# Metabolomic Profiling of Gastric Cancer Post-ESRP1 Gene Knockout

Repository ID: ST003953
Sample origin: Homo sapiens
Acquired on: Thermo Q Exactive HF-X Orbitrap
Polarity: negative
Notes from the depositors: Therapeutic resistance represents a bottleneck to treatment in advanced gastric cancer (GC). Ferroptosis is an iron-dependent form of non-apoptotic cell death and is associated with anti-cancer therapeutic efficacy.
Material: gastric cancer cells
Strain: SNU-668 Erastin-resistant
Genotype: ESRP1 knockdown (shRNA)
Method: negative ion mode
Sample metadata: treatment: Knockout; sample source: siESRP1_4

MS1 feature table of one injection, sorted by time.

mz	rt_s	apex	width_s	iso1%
119.9460	289	1.7e6	85	-
159.9811	289	3.2e5	23	-
110.9250	289	2.9e6	4	-
184.0972	289	1.1e6	3	-
108.9009	290	1.1e6	4	-
111.0189	290	1.5e6	13	-
163.8459	292	3.9e5	102	-
112.9846	293	3.7e6	6	-
108.9009	293	9.9e5	2	-
110.9250	293	3.2e6	4	-
500.2720	294	4.1e5	3	-
173.0812	294	2.1e6	3	8
111.0189	294	1.5e6	3	-
218.0818	294	7.4e5	3	-
93.0068	294	6.5e5	91	-
102.9557	295	2.6e6	9	-
231.0277	295	3.0e5	3	-
204.0660	295	4.8e5	3	-
209.8333	295	3.0e6	131	-
104.9588	295	6.2e5	37	-
159.9811	295	3.7e5	10	-
112.9846	296	3.5e6	5	-
111.0189	296	1.4e6	1	-
129.8919	296	1.0e6	36	-
89.0393	296	3.3e5	11	-
358.1980	296	1.2e6	3	21
110.9249	297	2.8e6	1	-
94.9240	298	3.7e6	13	-
110.9250	298	3.0e6	2	-
203.7986	298	3.4e5	38	-
111.0190	299	1.5e6	6	-
720.3547	301	4.6e5	3	59
112.9846	301	3.6e6	9	-
110.9250	301	3.4e6	3	-
108.9009	301	1.2e6	12	-
134.8640	301	5.7e5	33	-
102.9557	301	2.8e6	6	-
130.9826	301	1.7e6	37	-
693.7724	301	5.2e5	3	71
600.3891	302	4.7e5	3	40
206.9722	302	3.9e5	32	-
464.2063	302	6.7e5	3	-
236.0925	303	3.3e6	3	15
110.9250	303	3.3e6	4	-
208.8362	303	3.0e5	2	-
392.1824	304	4.6e5	2	-
82.9708	304	2.0e6	18	-
144.9225	305	4.1e5	20	-
751.2856	306	3.3e5	3	79
91.0060	306	3.3e5	5	-
108.9009	306	1.2e6	2	-
110.9250	307	3.3e6	2	-
102.9557	307	2.7e6	7	-
307.1120	308	2.0e6	9	19
171.8307	308	3.8e5	108	-
80.9737	308	3.6e6	1	-
130.0863	308	2.1e6	96	-
343.0885	308	2.9e5	4	-
154.8976	308	6.7e5	100	-
247.0820	308	6.3e5	3	-
275.1037	309	4.7e5	2	-
110.9250	309	3.6e6	4	-
120.9538	309	2.0e6	12	-
464.2064	310	6.2e5	4	33
392.1822	310	4.8e5	3	-
144.0446	311	4.4e5	4	-
167.8361	311	4.7e5	71	-
131.8890	311	1.1e6	37	-
229.1342	311	6.2e5	8	-
131.9834	311	2.9e5	36	-
112.9846	311	3.4e6	4	-
127.8693	312	3.1e5	18	-
557.3294	313	1.7e6	3	29
197.7573	313	3.2e5	20	-
160.8049	313	3.0e5	19	-
96.9590	314	1.7e6	33	-
122.8931	314	8.0e5	41	-
203.8438	314	7.0e5	127	-
112.9845	314	3.5e6	3	-
91.0190	314	8.0e5	4	-
202.0901	315	5.9e5	4	-
102.9557	316	2.6e6	5	-
82.9708	316	2.0e6	10	-
112.9845	317	3.1e6	2	-
301.1589	317	1.4e6	3	18
217.1077	317	6.1e5	4	-
94.9240	318	3.8e6	1	-
120.9538	318	1.9e6	5	-
160.8785	318	3.4e5	42	-
197.8572	318	3.1e5	7	-
196.9433	318	2.9e5	14	-
150.9531	318	3.5e5	14	-
172.8416	319	4.3e5	84	-
237.0765	319	6.0e5	3	-
156.8946	319	4.7e5	120	-
162.8776	319	3.4e5	19	-
927.4787	319	3.4e5	3	-
130.9826	320	1.7e6	3	-
731.2919	320	4.8e5	2	-
111.0189	321	1.5e6	18	-
